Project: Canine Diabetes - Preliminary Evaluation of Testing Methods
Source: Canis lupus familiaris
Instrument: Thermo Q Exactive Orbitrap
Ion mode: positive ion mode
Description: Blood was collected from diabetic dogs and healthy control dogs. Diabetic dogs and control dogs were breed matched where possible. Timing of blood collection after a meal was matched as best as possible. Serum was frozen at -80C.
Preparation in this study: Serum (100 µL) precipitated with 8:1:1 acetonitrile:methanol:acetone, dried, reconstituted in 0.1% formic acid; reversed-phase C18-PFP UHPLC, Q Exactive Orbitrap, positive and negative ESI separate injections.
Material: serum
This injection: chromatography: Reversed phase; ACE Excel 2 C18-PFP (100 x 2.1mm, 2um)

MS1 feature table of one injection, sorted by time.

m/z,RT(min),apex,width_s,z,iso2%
138.013,8.51,1.2e6,2,-,-
150.022,8.51,6.1e5,2,2,-
88.039,8.51,5.5e5,2,-,-
160.024,8.51,5.3e5,2,1,-
197.008,8.51,5.0e5,2,2,-
170.034,8.51,4.6e5,2,2,-
213.018,8.51,3.4e5,2,-,-
256.078,8.51,3.2e5,2,1,-
313.070,8.51,2.9e5,2,1,-
257.007,8.51,1.9e5,2,-,-
306.190,8.52,1.9e5,2,1,-
283.114,8.52,4.1e5,2,1,-
186.112,8.52,3.6e5,2,1,-
79.018,8.53,3.2e5,5,-,-
82.022,8.53,5.5e5,4,-,-
102.006,8.53,2.5e5,8,-,-
379.248,8.53,1.3e6,2,2,-
381.726,8.53,5.4e5,2,2,-
370.735,8.53,3.8e5,2,2,-
362.221,8.53,2.8e5,2,2,-
175.096,8.56,3.6e5,2,1,-
168.565,8.56,2.7e5,2,2,-
89.507,8.56,1.2e6,3,-,-
157.086,8.56,7.2e5,2,1,-
148.553,8.56,2.0e5,2,-,-
89.507,8.58,1.3e6,2,-,-
263.105,8.59,6.1e5,2,1,-
313.161,8.60,1.8e5,2,-,-
403.739,8.60,3.6e5,2,2,-
401.261,8.60,1.0e6,2,2,-
392.748,8.60,2.7e5,2,2,-
384.234,8.60,2.3e5,2,2,-
89.507,8.61,1.3e6,1,-,-
83.517,8.61,2.3e5,4,-,-
79.018,8.63,3.1e5,2,-,-
83.517,8.63,2.0e5,2,-,-
89.507,8.63,1.3e6,1,-,-
363.237,8.64,2.5e5,2,1,-
89.507,8.64,1.2e6,1,-,-
271.114,8.65,5.6e5,2,1,-
90.507,8.65,2.2e5,10,-,-
79.018,8.65,3.1e5,2,-,-
194.081,8.66,4.5e5,2,-,-
414.761,8.66,2.4e5,2,2,-
157.544,8.66,2.3e5,2,2,-
423.274,8.66,7.2e5,2,2,-
88.076,8.66,2.6e5,30,-,-
102.063,8.66,2.1e5,2,-,-
425.752,8.67,2.8e5,2,2,-
182.129,8.67,2.0e5,2,-,-
102.007,8.67,2.7e5,5,-,-
74.060,8.68,3.9e5,17,-,-
189.065,8.68,1.3e6,2,-,-
329.156,8.68,2.8e5,2,1,-
164.558,8.68,2.3e5,2,-,-
83.517,8.68,2.1e5,2,-,-
139.052,8.68,6.3e5,2,-,-
90.507,8.69,2.4e5,3,-,-
283.115,8.69,2.1e5,2,1,-
89.507,8.70,1.3e6,2,-,-
82.022,8.70,5.7e5,2,-,-
102.007,8.70,2.8e5,4,-,-
196.096,8.70,2.4e5,2,1,-
363.237,8.71,6.2e5,3,1,-
221.609,8.71,3.4e5,3,2,-
79.018,8.71,3.2e5,4,-,-
241.104,8.72,2.1e5,2,-,-
436.774,8.72,2.1e5,1,2,-
447.765,8.72,2.1e5,2,2,-
445.287,8.73,5.9e5,2,2,-
169.086,8.73,3.1e5,3,1,-
83.517,8.73,2.5e5,1,-,-
144.039,8.73,4.4e5,4,-,-
90.507,8.74,2.0e5,1,-,-
82.022,8.75,6.2e5,3,-,-
82.537,8.75,4.0e5,35,-,-
89.507,8.75,1.4e6,2,-,-
139.018,8.75,8.2e5,227,-,-
97.991,8.75,5.0e5,142,-,-
102.061,8.75,3.0e5,31,-,-
83.517,8.75,2.2e5,2,-,-
154.990,8.75,5.1e5,187,-,-
95.044,8.75,2.3e5,10,-,-
400.289,8.76,2.3e5,6,-,-
201.138,8.76,4.4e5,2,1,-
130.086,8.76,2.6e5,4,-,-
297.089,8.76,2.0e5,2,1,-
111.080,8.76,1.8e5,4,-,-
82.022,8.76,5.5e5,1,-,-
84.064,8.76,3.1e5,7,-,-
142.122,8.76,2.7e5,3,1,-
142.070,8.77,1.3e6,3,-,-
89.060,8.77,5.5e5,3,-,-
208.190,8.77,4.2e5,3,-,-
130.562,8.77,3.4e5,3,-,-
164.552,8.77,3.4e5,3,2,-
121.557,8.77,2.8e5,3,-,-
166.086,8.77,2.4e5,2,-,-
90.507,8.77,2.2e5,2,-,-
142.572,8.77,1.8e5,3,-,-
89.507,8.77,1.3e6,1,-,-
120.081,8.77,2.0e5,2,-,-
316.211,8.78,3.0e5,2,1,-
467.301,8.78,3.5e5,2,2,-
79.018,8.78,3.3e5,4,-,-
79.018,8.80,3.1e5,2,-,-
95.044,8.80,2.4e5,2,-,-
282.010,8.80,4.1e5,4,1,-
323.036,8.80,3.0e5,3,1,-
90.507,8.80,2.1e5,2,-,-
83.517,8.80,2.3e5,2,-,-
130.065,8.81,2.5e5,3,-,-
74.060,8.82,4.1e5,13,-,-
329.156,8.82,4.9e5,2,1,-
489.313,8.82,2.5e5,2,2,-
83.517,8.83,2.3e5,3,-,-
82.022,8.84,6.1e5,6,-,-
89.507,8.85,1.3e6,3,-,-
251.125,8.85,2.1e5,4,-,-
444.316,8.85,2.0e5,6,1,-
79.018,8.85,3.0e5,2,-,-
88.076,8.86,2.6e5,17,-,-
177.049,8.87,5.4e5,2,2,-
156.536,8.87,3.5e5,2,2,-
130.065,8.87,2.8e5,2,-,-
179.063,8.87,2.4e5,3,1,-
90.507,8.87,2.2e5,6,-,-
511.327,8.87,1.9e5,2,2,-
245.138,8.88,3.4e5,2,1,-
171.564,8.88,1.9e5,2,-,-
185.023,8.88,4.3e5,178,-,-
283.007,8.88,4.0e5,2,1,92
79.018,8.88,2.8e5,1,-,-
82.022,8.89,6.1e5,1,-,-
376.141,8.89,3.7e5,2,1,-
238.107,8.90,2.6e5,2,1,-
83.517,8.90,2.0e5,1,-,-
89.507,8.90,1.4e6,3,-,-
79.018,8.90,3.0e5,2,-,-
239.088,8.91,1.4e6,3,1,-
319.110,8.91,3.9e5,2,1,-
217.106,8.91,4.8e5,3,-,-
271.114,8.92,5.1e5,2,1,-
82.022,8.92,6.3e5,2,-,-
363.236,8.92,1.8e5,3,-,-
89.507,8.93,1.4e6,2,-,-
83.517,8.93,2.2e5,3,-,-
253.176,8.94,2.1e5,2,1,-
165.054,8.94,2.1e5,2,-,-
102.006,8.94,2.9e5,16,-,-
309.226,8.95,3.1e5,4,1,-
331.208,8.95,2.8e5,5,1,-
79.018,8.95,2.4e5,1,-,-
79.018,8.96,2.7e5,2,-,-
89.507,8.96,1.3e6,2,-,-
82.022,8.96,6.2e5,2,-,-
285.130,8.96,1.9e5,3,-,-
129.127,8.96,2.3e5,5,-,-
153.054,8.97,3.9e5,6,1,-
260.185,8.97,2.6e5,2,1,-
83.517,8.97,2.2e5,2,-,-
155.106,8.97,3.0e5,3,1,-
90.507,8.97,2.2e5,2,-,-
82.022,8.99,6.1e5,2,-,-
363.236,9.00,2.3e5,4,1,-
95.045,9.00,2.2e5,1,-,-
204.113,9.00,1.9e5,2,-,-
89.507,9.01,1.3e6,2,-,-
221.609,9.01,4.5e5,4,2,-
74.060,9.01,4.3e5,9,-,-
95.044,9.01,2.6e5,6,-,-
83.517,9.01,2.5e5,3,-,-
229.141,9.02,3.8e5,2,1,-
207.159,9.02,5.3e5,2,1,-
224.185,9.02,2.8e5,2,1,-
200.070,9.03,2.7e5,2,1,-
90.507,9.03,2.2e5,4,-,-
89.507,9.04,1.4e6,4,-,-
329.156,9.04,3.2e5,3,1,-
345.226,9.05,3.1e5,2,1,-
83.517,9.05,2.2e5,1,-,-
133.088,9.06,3.5e5,3,1,-
102.006,9.07,3.0e5,4,-,-
82.022,9.07,6.1e5,2,-,-
202.122,9.07,4.6e5,3,1,-
363.236,9.10,1.9e5,2,1,-
95.044,9.10,2.4e5,1,-,-
82.022,9.11,6.0e5,3,-,-
79.018,9.12,2.8e5,3,-,-
89.507,9.12,1.4e6,1,-,-
83.517,9.13,2.0e5,2,-,-
82.022,9.14,6.3e5,4,-,-
329.156,9.14,2.7e5,2,1,-
90.507,9.14,2.5e5,6,-,-
89.507,9.15,1.4e6,2,-,-
233.091,9.15,4.0e5,2,1,-
102.061,9.15,3.1e5,8,-,-
352.196,9.17,2.0e5,2,1,-
88.076,9.17,2.6e5,15,-,-
177.127,9.17,2.4e5,3,1,-
